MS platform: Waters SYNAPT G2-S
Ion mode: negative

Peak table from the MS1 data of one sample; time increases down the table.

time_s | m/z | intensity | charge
702 | 254.905 | 9.8e2 | -
702 | 406.853 | 7.2e2 | -
702 | 256.902 | 4.4e2 | -
702 | 805.732 | 3.9e2 | -
702 | 824.803 | 3.4e2 | -
702 | 758.664 | 3.2e2 | -
702 | 548.759 | 3.1e2 | -
702 | 236.961 | 3.0e2 | -
702 | 464.801 | 2.8e2 | -
702 | 837.674 | 2.4e2 | -
702 | 755.724 | 2.4e2 | 1
702 | 814.727 | 2.0e2 | -
702 | 769.698 | 1.8e2 | -
705 | 658.735 | 7.0e2 | -
705 | 728.721 | 6.7e2 | -
705 | 700.709 | 6.1e2 | -
705 | 660.730 | 6.0e2 | -
705 | 721.781 | 3.2e2 | -
705 | 428.835 | 2.7e2 | -
705 | 118.930 | 2.6e2 | -
705 | 260.915 | 2.5e2 | -
705 | 286.854 | 2.4e2 | -
705 | 469.899 | 1.8e2 | -
705 | 341.003 | 1.6e2 | -
710 | 157.011 | 8.2e2 | -
710 | 846.729 | 5.3e2 | -
710 | 417.884 | 4.1e2 | -
710 | 842.637 | 3.9e2 | -
710 | 569.831 | 3.9e2 | -
710 | 374.905 | 1.9e2 | -
710 | 774.641 | 1.9e2 | -
713 | 490.814 | 7.3e2 | -
713 | 616.745 | 6.8e2 | -
713 | 832.665 | 2.5e2 | -
713 | 834.663 | 1.9e2 | -
713 | 588.804 | 1.6e2 | -
717 | 784.667 | 5.1e2 | -
717 | 349.899 | 4.0e2 | -
717 | 334.927 | 2.2e2 | -
717 | 172.942 | 2.1e2 | -
717 | 672.858 | 2.0e2 | -
717 | 818.626 | 1.8e2 | -
722 | 220.955 | 5.0e2 | -
722 | 592.744 | 4.6e2 | -
722 | 409.315 | 4.5e2 | -
722 | 798.713 | 4.0e2 | -
722 | 732.730 | 3.0e2 | -
722 | 834.676 | 2.2e2 | -
722 | 183.013 | 2.0e2 | -
722 | 770.682 | 2.0e2 | -
722 | 816.700 | 1.9e2 | -
722 | 807.744 | 1.8e2 | -
722 | 182.922 | 1.8e2 | -
725 | 532.790 | 1.2e3 | -
725 | 279.163 | 9.2e2 | -
725 | 558.802 | 7.7e2 | -
725 | 425.257 | 5.0e2 | -
725 | 464.806 | 4.2e2 | -
725 | 755.732 | 2.9e2 | -
725 | 818.692 | 2.8e2 | -
725 | 395.127 | 2.5e2 | -
725 | 656.790 | 2.1e2 | -
730 | 796.707 | 7.0e2 | -
730 | 212.920 | 4.6e2 | -
730 | 192.928 | 4.4e2 | -
730 | 101.941 | 3.8e2 | -
730 | 748.707 | 2.6e2 | -
730 | 272.875 | 2.5e2 | -
730 | 130.958 | 2.4e2 | -
730 | 132.901 | 2.2e2 | -
730 | 827.656 | 2.1e2 | -
730 | 401.911 | 1.9e2 | -
733 | 684.737 | 1.3e3 | -
733 | 786.673 | 5.0e2 | -
733 | 784.677 | 4.9e2 | -
733 | 508.785 | 4.2e2 | -
733 | 158.939 | 3.7e2 | -
733 | 678.713 | 2.6e2 | -
738 | 379.155 | 9.8e2 | -
738 | 808.740 | 3.8e2 | -
738 | 758.672 | 3.7e2 | -
738 | 756.729 | 3.4e2 | -
738 | 298.880 | 2.8e2 | -
738 | 795.708 | 2.4e2 | -
738 | 728.710 | 2.0e2 | -
738 | 612.811 | 1.7e2 | -
738 | 846.673 | 1.5e2 | -
742 | 670.763 | 8.9e2 | -
742 | 366.867 | 6.9e2 | -
742 | 237.944 | 4.7e2 | -
742 | 753.729 | 4.2e2 | -
742 | 239.068 | 2.4e2 | -
742 | 339.202 | 2.3e2 | -
745 | 534.784 | 4.1e2 | -
745 | 839.683 | 3.6e2 | -
745 | 356.837 | 3.5e2 | -
745 | 271.063 | 2.5e2 | -
745 | 829.698 | 2.2e2 | -
745 | 154.947 | 2.2e2 | -
745 | 823.692 | 2.1e2 | -
750 | 266.933 | 6.7e2 | -
750 | 270.879 | 6.1e2 | -
750 | 576.772 | 4.5e2 | -
750 | 700.700 | 4.0e2 | -
750 | 694.778 | 3.8e2 | -
750 | 524.761 | 2.9e2 | -
750 | 669.765 | 2.9e2 | -
750 | 634.729 | 2.7e2 | -
750 | 174.934 | 2.5e2 | -
750 | 114.989 | 2.0e2 | -
750 | 842.775 | 1.9e2 | -
750 | 798.744 | 1.9e2 | -
753 | 518.815 | 8.8e2 | -
753 | 434.854 | 8.4e2 | -
753 | 744.694 | 5.3e2 | -
753 | 491.359 | 3.0e2 | -
753 | 814.726 | 2.2e2 | -
753 | 322.213 | 1.8e2 | -
758 | 616.752 | 1.0e3 | -
758 | 770.698 | 6.7e2 | -
758 | 660.735 | 5.2e2 | -
758 | 489.274 | 4.1e2 | -
758 | 209.080 | 3.6e2 | -
758 | 196.024 | 2.8e2 | -
758 | 246.039 | 2.5e2 | -
758 | 832.668 | 2.3e2 | -
758 | 820.675 | 2.3e2 | -
758 | 198.944 | 2.0e2 | -
758 | 830.677 | 1.8e2 | -
761 | 810.684 | 9.5e2 | 1
761 | 338.866 | 9.5e2 | -
761 | 700.713 | 7.6e2 | -
761 | 742.698 | 7.2e2 | -
761 | 626.792 | 5.8e2 | -
761 | 450.828 | 5.1e2 | -
761 | 638.819 | 4.5e2 | -
761 | 256.903 | 3.6e2 | -
761 | 522.761 | 3.5e2 | -
761 | 760.666 | 3.2e2 | -
761 | 808.741 | 3.2e2 | -
761 | 841.698 | 3.0e2 | -
761 | 128.035 | 2.3e2 | -
761 | 816.699 | 2.3e2 | -
761 | 844.619 | 2.2e2 | -
761 | 146.939 | 2.2e2 | -
761 | 662.733 | 1.9e2 | -
766 | 838.685 | 1.1e3 | -
766 | 321.209 | 7.6e2 | -
766 | 676.708 | 5.0e2 | -
766 | 590.749 | 4.8e2 | -
766 | 653.797 | 4.3e2 | -
766 | 344.877 | 3.7e2 | -
766 | 351.221 | 3.4e2 | -
766 | 842.706 | 3.3e2 | -
766 | 410.314 | 2.9e2 | -
766 | 438.801 | 2.6e2 | -
770 | 296.881 | 9.3e2 | -
770 | 726.723 | 9.0e2 | -
770 | 574.775 | 6.5e2 | -
770 | 828.658 | 5.2e2 | -
770 | 187.097 | 3.6e2 | -
770 | 180.923 | 3.0e2 | -
770 | 592.750 | 2.9e2 | -
770 | 782.732 | 2.9e2 | -
770 | 772.702 | 2.7e2 | -
770 | 117.929 | 2.5e2 | -
770 | 722.761 | 2.2e2 | -
773 | 114.949 | 6.6e2 | -
773 | 213.015 | 6.4e2 | -
773 | 550.764 | 2.8e2 | -
773 | 466.806 | 2.7e2 | -
773 | 786.718 | 2.4e2 | -
773 | 440.799 | 2.4e2 | -
773 | 608.718 | 1.6e2 | -
778 | 380.841 | 8.0e2 | -
778 | 686.737 | 7.4e2 | -
778 | 830.705 | 4.2e2 | -
778 | 632.729 | 2.8e2 | -
778 | 165.979 | 2.7e2 | -
778 | 690.681 | 2.6e2 | -
778 | 382.844 | 2.4e2 | -
781 | 812.684 | 6.5e2 | -
781 | 617.756 | 3.0e2 | -
781 | 396.890 | 2.9e2 | -
781 | 685.748 | 2.7e2 | -
781 | 220.952 | 2.6e2 | -
781 | 842.619 | 2.3e2 | -
786 | 768.700 | 9.8e2 | -
786 | 602.775 | 7.9e2 | -
786 | 644.762 | 5.9e2 | -
786 | 534.790 | 4.6e2 | -
786 | 716.691 | 2.3e2 | -
786 | 798.709 | 2.1e2 | -
790 | 794.709 | 1.2e3 | 1
790 | 754.724 | 1.2e3 | -
790 | 350.893 | 9.7e2 | -
790 | 642.763 | 8.9e2 | -
790 | 780.732 | 7.4e2 | -
790 | 712.746 | 6.9e2 | -
790 | 800.720 | 5.6e2 | -
